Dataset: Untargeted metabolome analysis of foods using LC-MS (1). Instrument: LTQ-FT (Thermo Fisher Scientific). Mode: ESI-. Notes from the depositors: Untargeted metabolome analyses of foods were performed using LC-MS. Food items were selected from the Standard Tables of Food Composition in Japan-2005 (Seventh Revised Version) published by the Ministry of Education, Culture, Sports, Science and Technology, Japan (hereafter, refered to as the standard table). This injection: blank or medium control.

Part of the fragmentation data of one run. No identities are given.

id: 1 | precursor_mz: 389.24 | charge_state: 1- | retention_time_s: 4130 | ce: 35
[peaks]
{128.92, 6}
{203.13, 4}
{218.88, 8}
{227.35, 6}
{242.93, 5}
{254.96, 5}
{289.37, 7}
{292.59, 4}
{293.22, 7}
{303.12, 6}
{339.21, 6}
{343.08, 11}
{345.01, 6}
{347.34, 4}
{371.35, 100}
{372.57, 12}
{373.42, 11}
{379.87, 7}
$$$$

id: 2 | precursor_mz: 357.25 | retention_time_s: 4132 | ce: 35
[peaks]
{271.28, 3}
{311.10, 13}
{313.09, 5}
{323.39, 10}
{339.29, 100}
{341.16, 34}
$$$$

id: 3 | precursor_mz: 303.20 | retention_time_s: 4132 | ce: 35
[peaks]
{285.22, 100}
{287.14, 4}
$$$$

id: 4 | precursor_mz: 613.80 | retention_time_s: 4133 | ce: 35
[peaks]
{282.87, 24}
{352.08, 29}
{379.18, 30}
{421.34, 21}
{469.02, 28}
{523.55, 54}
{528.30, 30}
{529.50, 25}
{534.04, 30}
{545.28, 39}
{550.18, 35}
{567.23, 22}
{568.35, 31}
{569.36, 31}
{577.48, 46}
{594.90, 100}
{595.94, 26}
{597.15, 35}
$$$$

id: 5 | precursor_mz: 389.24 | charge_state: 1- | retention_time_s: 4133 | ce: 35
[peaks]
{157.19, 5}
{232.99, 8}
{261.22, 12}
{287.10, 7}
{289.31, 9}
{295.18, 6}
{307.35, 5}
{327.27, 6}
{333.42, 6}
{339.22, 7}
{342.70, 7}
{343.42, 9}
{345.08, 13}
{353.41, 18}
{357.40, 5}
{371.29, 100}
{372.53, 5}
{379.88, 7}
$$$$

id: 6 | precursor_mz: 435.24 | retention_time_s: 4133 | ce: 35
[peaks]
{209.21, 33}
{259.14, 15}
{287.10, 17}
{311.35, 14}
{317.94, 17}
{338.87, 13}
{347.01, 22}
{353.12, 17}
{371.52, 57}
{377.53, 11}
{389.12, 52}
{391.29, 24}
{392.11, 14}
{399.63, 44}
{400.38, 60}
{416.99, 100}
{418.45, 15}
{419.30, 24}
$$$$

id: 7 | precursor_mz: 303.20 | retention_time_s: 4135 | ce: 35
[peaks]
{285.21, 100}
$$$$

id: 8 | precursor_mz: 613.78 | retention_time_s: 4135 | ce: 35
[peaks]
{258.12, 41}
{409.42, 15}
{442.27, 17}
{495.13, 26}
{509.13, 15}
{537.28, 67}
{546.21, 19}
{552.42, 22}
{567.11, 35}
{568.18, 25}
{570.99, 18}
{578.33, 33}
{581.14, 23}
{586.23, 17}
{595.10, 48}
{596.03, 100}
{597.16, 17}
{605.17, 25}
$$$$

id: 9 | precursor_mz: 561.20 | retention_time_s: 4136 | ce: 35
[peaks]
{235.20, 16}
{293.05, 20}
{429.37, 14}
{431.14, 13}
{447.05, 20}
{457.19, 15}
{464.46, 36}
{465.61, 34}
{474.99, 19}
{491.12, 16}
{492.55, 23}
{493.23, 23}
{515.21, 100}
{519.12, 30}
{525.37, 20}
{533.28, 13}
{547.48, 24}
{552.79, 18}
$$$$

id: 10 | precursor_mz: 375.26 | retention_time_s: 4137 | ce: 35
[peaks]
{199.23, 4}
{223.20, 3}
{228.99, 3}
{307.04, 3}
{311.21, 6}
{313.44, 7}
{329.27, 14}
{331.15, 21}
{339.24, 24}
{343.47, 36}
{357.23, 100}
{357.91, 4}
{359.12, 50}
{359.90, 8}
$$$$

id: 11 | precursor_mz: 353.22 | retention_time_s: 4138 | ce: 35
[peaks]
{243.17, 4}
{259.24, 8}
{283.36, 7}
{309.02, 3}
{317.24, 3}
{335.34, 100}
{336.33, 6}
{337.28, 18}
$$$$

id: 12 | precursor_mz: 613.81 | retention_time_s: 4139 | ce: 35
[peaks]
{267.07, 47}
{358.11, 23}
{378.07, 23}
{403.75, 60}
{452.95, 23}
{495.03, 23}
{518.16, 35}
{529.96, 37}
{550.26, 61}
{551.98, 30}
{566.15, 91}
{567.10, 36}
{568.36, 59}
{577.24, 63}
{579.21, 29}
{595.34, 100}
{596.14, 94}
{604.80, 39}
$$$$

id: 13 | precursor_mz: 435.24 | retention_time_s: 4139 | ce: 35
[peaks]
{203.41, 23}
{291.13, 27}
{339.15, 24}
{341.42, 24}
{351.03, 28}
{353.31, 100}
{363.66, 18}
{367.11, 18}
{371.43, 34}
{389.24, 32}
{391.15, 75}
{399.35, 26}
{400.24, 26}
{402.95, 18}
{404.62, 22}
{406.70, 33}
{417.33, 67}
{435.45, 25}
$$$$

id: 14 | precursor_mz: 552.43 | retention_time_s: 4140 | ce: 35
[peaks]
{167.15, 11}
{219.93, 22}
{221.96, 14}
{422.28, 21}
{455.34, 41}
{456.26, 100}
{462.20, 19}
{466.47, 21}
{468.15, 9}
{494.33, 11}
{497.68, 11}
{498.47, 13}
{506.49, 14}
{508.24, 16}
{515.98, 57}
{534.29, 26}
{543.08, 16}
{552.78, 13}
$$$$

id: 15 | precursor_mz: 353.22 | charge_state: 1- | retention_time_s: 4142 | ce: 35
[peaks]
{182.97, 4}
{259.31, 7}
{309.22, 8}
{317.54, 4}
{335.36, 100}
{336.27, 4}
{337.34, 19}
$$$$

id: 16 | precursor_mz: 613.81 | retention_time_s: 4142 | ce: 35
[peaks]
{188.07, 26}
{327.84, 19}
{373.94, 28}
{397.15, 22}
{469.41, 22}
{529.67, 27}
{545.17, 45}
{551.13, 28}
{555.32, 95}
{567.45, 69}
{568.08, 95}
{569.77, 23}
{572.07, 16}
{590.95, 21}
{595.09, 58}
{595.89, 100}
{598.89, 22}
{613.60, 37}
$$$$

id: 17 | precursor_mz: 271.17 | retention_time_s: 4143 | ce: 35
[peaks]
{92.97, 11}
{157.05, 6}
{209.37, 3}
{211.18, 11}
{213.23, 3}
{225.35, 39}
{227.12, 85}
{235.05, 4}
{243.21, 5}
{253.24, 100}
{255.18, 43}
$$$$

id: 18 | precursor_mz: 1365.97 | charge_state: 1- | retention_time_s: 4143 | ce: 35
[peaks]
{1231.06, 100}
$$$$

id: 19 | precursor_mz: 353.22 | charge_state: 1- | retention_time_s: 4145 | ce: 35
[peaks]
{259.14, 5}
{281.56, 4}
{307.05, 5}
{309.37, 8}
{317.35, 6}
{335.30, 100}
{337.27, 13}
$$$$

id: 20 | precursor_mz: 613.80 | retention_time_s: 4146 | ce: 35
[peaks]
{259.26, 6}
{345.03, 7}
{398.00, 10}
{409.69, 7}
{457.31, 39}
{472.47, 7}
{507.42, 36}
{524.56, 36}
{541.22, 10}
{555.40, 22}
{563.31, 6}
{567.19, 79}
{569.71, 16}
{575.14, 12}
{592.25, 10}
{595.61, 100}
{596.34, 20}
{598.14, 8}
$$$$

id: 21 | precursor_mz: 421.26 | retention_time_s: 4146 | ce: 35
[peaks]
{266.96, 6}
{310.87, 8}
{325.21, 18}
{339.50, 4}
{341.37, 24}
{344.92, 5}
{349.10, 6}
{357.41, 100}
{362.22, 4}
{375.14, 52}
{377.77, 5}
{384.96, 5}
{385.91, 12}
{389.20, 14}
{399.11, 7}
{403.38, 78}
{404.32, 21}
{405.20, 16}
$$$$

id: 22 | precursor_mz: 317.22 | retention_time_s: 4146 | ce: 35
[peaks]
{299.24, 100}
{301.32, 4}
$$$$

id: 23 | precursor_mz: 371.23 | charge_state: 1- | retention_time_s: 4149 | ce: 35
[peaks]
{173.11, 3}
{211.30, 4}
{241.17, 5}
{271.33, 6}
{285.28, 5}
{297.17, 6}
{325.20, 6}
{327.21, 5}
{335.25, 11}
{337.16, 5}
{339.37, 5}
{353.24, 100}
{353.96, 4}
{355.42, 9}
$$$$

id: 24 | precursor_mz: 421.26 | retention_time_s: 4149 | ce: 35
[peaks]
{173.04, 17}
{325.20, 100}
{339.37, 31}
{341.17, 28}
{353.81, 21}
{357.34, 80}
{357.96, 15}
{359.42, 17}
{367.20, 24}
{375.01, 81}
{376.73, 34}
{377.38, 10}
{378.18, 12}
{384.31, 15}
{385.20, 32}
{388.17, 9}
{403.18, 49}
{413.80, 24}
$$$$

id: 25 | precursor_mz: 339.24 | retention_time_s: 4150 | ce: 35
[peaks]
{183.04, 17}
{293.21, 9}
{295.22, 9}
{296.17, 4}
{321.28, 100}
{322.20, 4}
{323.27, 11}
$$$$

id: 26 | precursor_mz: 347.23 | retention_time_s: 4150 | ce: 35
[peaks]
{269.31, 6}
{285.12, 6}
{290.80, 3}
{300.99, 8}
{303.38, 5}
{311.27, 10}
{329.23, 100}
$$$$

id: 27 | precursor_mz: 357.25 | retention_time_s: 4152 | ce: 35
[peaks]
{257.13, 3}
{296.61, 4}
{299.40, 9}
{311.29, 7}
{313.19, 7}
{323.28, 12}
{339.31, 100}
{341.26, 10}
$$$$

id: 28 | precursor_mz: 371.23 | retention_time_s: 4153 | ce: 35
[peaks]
{143.25, 3}
{243.23, 6}
{257.20, 3}
{325.26, 4}
{335.30, 7}
{353.26, 100}
$$$$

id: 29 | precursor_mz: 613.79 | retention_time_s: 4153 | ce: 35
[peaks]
{363.28, 53}
{452.44, 30}
{478.31, 31}
{515.51, 41}
{517.19, 59}
{518.40, 26}
{546.13, 36}
{555.20, 22}
{559.04, 49}
{567.46, 100}
{568.15, 16}
{569.29, 42}
{577.09, 37}
{578.20, 33}
{589.40, 27}
{593.08, 78}
{596.03, 86}
{613.67, 43}
$$$$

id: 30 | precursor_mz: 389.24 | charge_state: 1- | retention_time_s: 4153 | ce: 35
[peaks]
{144.96, 8}
{171.05, 7}
{201.23, 9}
{247.17, 12}
{275.12, 7}
{289.13, 10}
{306.14, 7}
{321.16, 8}
{328.86, 13}
{343.22, 80}
{345.64, 17}
{353.39, 35}
{360.53, 17}
{361.20, 9}
{370.64, 15}
{371.27, 100}
{372.36, 8}
{373.39, 7}
$$$$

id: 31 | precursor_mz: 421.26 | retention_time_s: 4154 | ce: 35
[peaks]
{187.16, 9}
{217.91, 12}
{219.26, 9}
{226.79, 9}
{319.02, 8}
{325.21, 29}
{327.45, 18}
{331.44, 15}
{339.37, 25}
{357.42, 100}
{374.63, 45}
{375.32, 30}
{385.24, 34}
{392.08, 30}
{402.76, 56}
{403.45, 19}
{406.32, 20}
{412.49, 31}
$$$$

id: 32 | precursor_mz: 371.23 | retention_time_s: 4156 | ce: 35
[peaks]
{137.05, 8}
{199.20, 4}
{201.14, 7}
{253.19, 4}
{257.11, 4}
{309.25, 4}
{311.40, 6}
{313.29, 4}
{317.31, 4}
{321.15, 5}
{325.22, 11}
{337.50, 6}
{353.36, 100}
$$$$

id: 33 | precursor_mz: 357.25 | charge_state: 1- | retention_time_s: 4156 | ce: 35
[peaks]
{311.01, 6}
{313.12, 3}
{323.32, 10}
{339.38, 100}
{341.20, 18}
$$$$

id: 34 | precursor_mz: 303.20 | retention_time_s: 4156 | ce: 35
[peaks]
{285.21, 100}
$$$$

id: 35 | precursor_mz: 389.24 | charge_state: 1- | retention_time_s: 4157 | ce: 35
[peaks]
{131.35, 11}
{184.96, 14}
{229.12, 14}
{261.39, 14}
{275.09, 22}
{292.88, 67}
{299.33, 11}
{315.13, 15}
{329.45, 16}
{335.29, 21}
{343.23, 51}
{344.97, 25}
{353.21, 18}
{355.48, 19}
{361.50, 42}
{371.18, 100}
{372.03, 20}
{373.22, 12}
$$$$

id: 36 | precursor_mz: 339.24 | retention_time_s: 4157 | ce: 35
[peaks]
{183.06, 32}
{295.04, 5}
{303.05, 4}
{321.23, 100}
{323.37, 26}
{339.50, 4}
$$$$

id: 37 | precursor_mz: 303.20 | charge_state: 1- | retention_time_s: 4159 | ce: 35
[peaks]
{285.21, 100}
$$$$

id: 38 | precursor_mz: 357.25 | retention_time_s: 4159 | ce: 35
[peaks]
{293.44, 3}
{311.17, 12}
{312.39, 4}
{323.39, 9}
{339.34, 100}
{340.61, 4}
{341.26, 13}
$$$$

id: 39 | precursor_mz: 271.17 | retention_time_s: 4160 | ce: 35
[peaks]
{92.92, 6}
{141.04, 3}
{187.26, 4}
{209.27, 9}
{211.11, 6}
{225.24, 51}
{227.17, 100}
{235.24, 15}
{241.07, 6}
{243.06, 12}
{253.18, 71}
{255.26, 41}
$$$$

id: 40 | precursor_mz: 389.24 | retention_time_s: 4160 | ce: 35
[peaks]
{170.98, 5}
{261.47, 8}
{271.16, 6}
{289.36, 5}
{293.04, 13}
{299.45, 5}
{309.16, 4}
{321.02, 6}
{343.15, 58}
{345.25, 9}
{352.22, 7}
{353.36, 5}
{357.35, 7}
{366.91, 4}
{368.00, 5}
{371.23, 100}
{373.33, 5}
{373.96, 5}
$$$$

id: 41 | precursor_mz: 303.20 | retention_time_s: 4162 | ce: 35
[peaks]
{285.23, 100}
$$$$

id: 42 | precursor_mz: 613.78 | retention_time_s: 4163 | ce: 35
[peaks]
{264.05, 33}
{281.28, 31}
{411.08, 52}
{489.53, 34}
{499.56, 25}
{507.44, 83}
{517.26, 35}
{518.29, 30}
{540.27, 24}
{546.26, 43}
{567.12, 24}
{568.20, 100}
{569.40, 25}
{570.78, 40}
{577.38, 25}
{582.88, 33}
{595.05, 42}
{596.15, 45}
$$$$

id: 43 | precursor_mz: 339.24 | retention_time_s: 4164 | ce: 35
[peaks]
{183.01, 20}
{197.15, 5}
{271.23, 5}
{275.28, 4}
{310.95, 3}
{321.24, 100}
{323.35, 16}
{339.24, 4}
$$$$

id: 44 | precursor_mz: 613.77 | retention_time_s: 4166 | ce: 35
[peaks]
{365.33, 20}
{379.26, 17}
{426.81, 27}
{465.26, 19}
{501.31, 20}
{515.48, 48}
{545.31, 15}
{549.59, 24}
{567.40, 100}
{569.97, 44}
{576.40, 19}
{577.37, 24}
{585.45, 30}
{586.67, 18}
{589.03, 69}
{595.94, 29}
{598.89, 20}
{604.68, 23}
$$$$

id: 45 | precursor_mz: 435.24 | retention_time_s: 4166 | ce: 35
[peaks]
{189.14, 15}
{224.92, 13}
{259.42, 14}
{335.30, 37}
{339.32, 37}
{344.43, 16}
{347.32, 18}
{353.14, 14}
{389.17, 100}
{391.50, 16}
{392.98, 25}
{395.19, 15}
{400.32, 40}
{406.43, 27}
{415.13, 14}
{417.47, 44}
{418.67, 20}
{433.31, 22}
$$$$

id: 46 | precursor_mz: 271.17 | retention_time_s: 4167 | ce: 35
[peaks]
{92.95, 6}
{141.14, 4}
{172.89, 4}
{210.93, 6}
{225.23, 79}
{227.17, 100}
{234.81, 3}
{235.43, 7}
{243.25, 5}
{251.26, 3}
{253.22, 88}
{255.18, 30}
$$$$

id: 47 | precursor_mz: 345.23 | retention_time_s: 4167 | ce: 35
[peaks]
{227.41, 5}
{229.41, 4}
{273.05, 3}
{281.10, 8}
{283.22, 9}
{285.02, 5}
{299.22, 4}
{301.21, 10}
{309.13, 22}
{310.04, 3}
{313.12, 3}
{327.34, 100}
{328.39, 4}
$$$$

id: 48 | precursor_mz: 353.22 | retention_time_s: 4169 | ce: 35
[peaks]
{259.23, 8}
{307.11, 4}
{309.34, 10}
{335.26, 100}
{337.22, 16}
$$$$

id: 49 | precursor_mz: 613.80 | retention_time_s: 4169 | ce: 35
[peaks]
{279.99, 25}
{287.19, 100}
{399.34, 38}
{471.02, 18}
{491.23, 30}
{509.94, 78}
{517.07, 17}
{531.98, 36}
{551.55, 56}
{553.03, 21}
{575.37, 56}
{577.65, 45}
{578.43, 27}
{579.07, 15}
{599.65, 35}
$$$$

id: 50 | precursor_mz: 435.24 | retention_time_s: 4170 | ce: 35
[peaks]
{171.06, 36}
{286.19, 37}
{302.25, 68}
{304.82, 29}
{321.16, 75}
{335.17, 36}
{361.53, 29}
{367.06, 62}
{372.10, 36}
{388.99, 78}
{391.29, 100}
{399.36, 32}
{400.39, 97}
{408.29, 48}
{416.63, 31}
{417.54, 42}
{420.40, 33}
{421.36, 46}
$$$$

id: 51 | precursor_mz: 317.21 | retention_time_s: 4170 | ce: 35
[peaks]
{255.30, 3}
{271.08, 3}
{299.30, 100}
{301.33, 4}
$$$$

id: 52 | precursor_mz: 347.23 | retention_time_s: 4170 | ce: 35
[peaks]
{255.16, 5}
{266.84, 4}
{267.46, 5}
{269.37, 6}
{285.27, 13}
{287.25, 4}
{293.45, 6}
{301.28, 14}
{303.44, 7}
{309.29, 5}
{311.23, 20}
{313.43, 3}
{329.32, 100}
{331.01, 7}
$$$$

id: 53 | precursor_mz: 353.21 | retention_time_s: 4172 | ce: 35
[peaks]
{257.18, 4}
{259.16, 4}
{277.42, 5}
{306.95, 6}
{309.17, 8}
{335.23, 100}
{337.26, 27}
$$$$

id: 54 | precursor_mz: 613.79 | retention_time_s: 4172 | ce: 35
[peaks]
{302.73, 22}
{309.56, 26}
{327.26, 20}
{333.80, 14}
{378.32, 32}
{450.31, 15}
{483.81, 33}
{523.73, 26}
{529.09, 15}
{567.24, 18}
{569.34, 20}
{570.62, 14}
{586.22, 22}
{595.10, 100}
{596.07, 51}
{596.87, 26}
{597.79, 30}
{605.36, 16}
$$$$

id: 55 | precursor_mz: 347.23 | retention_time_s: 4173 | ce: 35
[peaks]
{269.34, 7}
{285.29, 13}
{303.26, 5}
{311.36, 14}
{319.35, 3}
{329.25, 100}
$$$$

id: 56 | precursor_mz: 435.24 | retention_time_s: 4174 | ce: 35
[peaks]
{296.90, 9}
{335.32, 8}
{339.17, 26}
{345.18, 8}
{350.63, 16}
{353.54, 13}
{361.08, 8}
{375.50, 7}
{388.87, 54}
{390.74, 23}
{391.53, 9}
{392.25, 7}
{399.23, 40}
{400.21, 56}
{412.82, 19}
{416.98, 100}
{420.05, 8}
{435.07, 14}
$$$$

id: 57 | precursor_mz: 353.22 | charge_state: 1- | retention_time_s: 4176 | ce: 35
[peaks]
{259.31, 12}
{309.13, 5}
{311.16, 5}
{319.24, 4}
{335.32, 100}
{336.44, 6}
{337.28, 18}
$$$$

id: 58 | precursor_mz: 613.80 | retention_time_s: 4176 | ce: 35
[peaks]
{317.19, 39}
{399.78, 22}
{411.13, 30}
{414.30, 25}
{477.44, 19}
{517.21, 36}
{520.42, 16}
{529.19, 17}
{553.88, 53}
{566.87, 42}
{568.09, 38}
{575.00, 29}
{578.15, 30}
{591.02, 38}
{595.34, 83}
{596.31, 52}
{598.99, 16}
{605.23, 100}
$$$$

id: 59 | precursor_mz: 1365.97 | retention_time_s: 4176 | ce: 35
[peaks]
{1205.95, 27}
{1290.56, 14}
{1321.16, 10}
{1345.08, 100}
{1354.27, 8}
$$$$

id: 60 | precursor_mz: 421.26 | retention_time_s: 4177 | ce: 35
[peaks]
{127.25, 7}
{227.25, 12}
{231.15, 5}
{325.32, 59}
{339.15, 6}
{345.14, 29}
{347.95, 27}
{353.22, 26}
{357.30, 24}
{375.31, 43}
{385.43, 11}
{393.26, 17}
{402.47, 7}
{403.34, 100}
{404.32, 6}
{405.08, 10}
{415.53, 17}
{418.89, 6}
$$$$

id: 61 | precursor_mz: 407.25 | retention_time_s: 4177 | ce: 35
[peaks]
{293.12, 12}
{310.91, 46}
{312.20, 9}
{327.53, 3}
{343.46, 4}
{361.40, 6}
{363.53, 4}
{389.36, 100}
$$$$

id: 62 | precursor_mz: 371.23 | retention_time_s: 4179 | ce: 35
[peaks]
{255.36, 4}
{313.34, 4}
{325.26, 8}
{327.28, 6}
{335.33, 8}
{353.34, 100}
{355.32, 5}
$$$$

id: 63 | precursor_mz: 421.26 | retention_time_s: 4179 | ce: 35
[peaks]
{316.01, 22}
{320.29, 14}
{325.61, 24}
{336.83, 15}
{339.43, 40}
{341.42, 20}
{353.20, 22}
{357.46, 78}
{359.32, 20}
{362.93, 29}
{375.13, 100}
{377.30, 49}
{377.97, 18}
{397.09, 20}
{398.48, 17}
{403.25, 67}
{404.07, 28}
{407.11, 12}
$$$$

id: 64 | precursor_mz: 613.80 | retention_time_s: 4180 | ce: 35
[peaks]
{329.04, 19}
{371.20, 15}
{379.39, 12}
{381.08, 19}
{413.15, 34}
{543.07, 15}
{552.48, 23}
{566.67, 20}
{567.48, 32}
{575.35, 26}
{581.77, 26}
{585.03, 14}
{592.81, 35}
{593.61, 17}
{594.98, 100}
{595.86, 14}
{604.12, 44}
{605.00, 30}
$$$$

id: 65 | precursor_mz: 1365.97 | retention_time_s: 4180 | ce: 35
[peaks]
{1365.12, 100}
$$$$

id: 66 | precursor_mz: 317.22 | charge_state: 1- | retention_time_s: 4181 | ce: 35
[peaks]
{270.82, 4}
{299.30, 100}
{301.23, 6}
$$$$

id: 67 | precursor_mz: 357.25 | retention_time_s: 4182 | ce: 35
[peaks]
{198.97, 6}
{285.21, 3}
{299.11, 4}
{311.21, 4}
{321.30, 4}
{323.24, 11}
{339.32, 100}
{341.28, 19}
$$$$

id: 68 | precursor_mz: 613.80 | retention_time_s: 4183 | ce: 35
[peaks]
{281.96, 31}
{334.16, 21}
{372.19, 19}
{470.14, 21}
{476.81, 53}
{512.82, 24}
{518.06, 19}
{569.25, 45}
{570.53, 66}
{577.41, 30}
{583.49, 25}
{591.76, 69}
{594.16, 64}
{595.19, 100}
{596.31, 84}
{597.22, 70}
{598.81, 24}
{605.48, 71}
$$$$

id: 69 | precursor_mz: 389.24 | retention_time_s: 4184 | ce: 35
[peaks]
{191.00, 5}
{255.48, 5}
{284.96, 5}
{289.09, 8}
{309.39, 12}
{311.12, 7}
{321.51, 11}
{327.40, 15}
{328.38, 8}
{343.19, 31}
{345.26, 13}
{346.14, 7}
{347.99, 5}
{353.23, 31}
{360.89, 6}
{362.21, 9}
{371.32, 100}
{372.20, 14}
$$$$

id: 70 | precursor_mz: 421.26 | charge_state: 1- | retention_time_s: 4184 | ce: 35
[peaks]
{145.06, 12}
{281.57, 7}
{317.36, 11}
{321.64, 17}
{325.43, 87}
{339.46, 12}
{341.27, 18}
{352.99, 16}
{355.23, 20}
{357.24, 100}
{375.15, 51}
{377.31, 31}
{383.15, 21}
{384.98, 47}
{393.14, 9}
{398.99, 34}
{403.38, 75}
{404.38, 17}
$$$$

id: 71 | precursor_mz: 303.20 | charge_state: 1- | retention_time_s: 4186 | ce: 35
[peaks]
{285.28, 100}
$$$$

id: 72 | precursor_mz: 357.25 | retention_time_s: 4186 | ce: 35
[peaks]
{229.33, 3}
{271.15, 3}
{295.10, 7}
{297.23, 4}
{299.28, 6}
{311.26, 9}
{312.26, 5}
{313.33, 6}
{323.38, 12}
{339.34, 100}
{340.13, 4}
{341.23, 23}
$$$$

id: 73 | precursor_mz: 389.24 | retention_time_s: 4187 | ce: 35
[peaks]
{261.14, 7}
{275.18, 13}
{289.21, 6}
{293.12, 8}
{303.19, 16}
{327.07, 8}
{329.27, 8}
{337.33, 7}
{342.82, 8}
{343.44, 13}
{345.07, 8}
{346.41, 7}
{347.09, 8}
{353.04, 12}
{359.13, 6}
{371.24, 100}
{372.18, 30}
{373.22, 7}
$$$$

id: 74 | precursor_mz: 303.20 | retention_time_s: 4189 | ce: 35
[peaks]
{285.31, 100}
$$$$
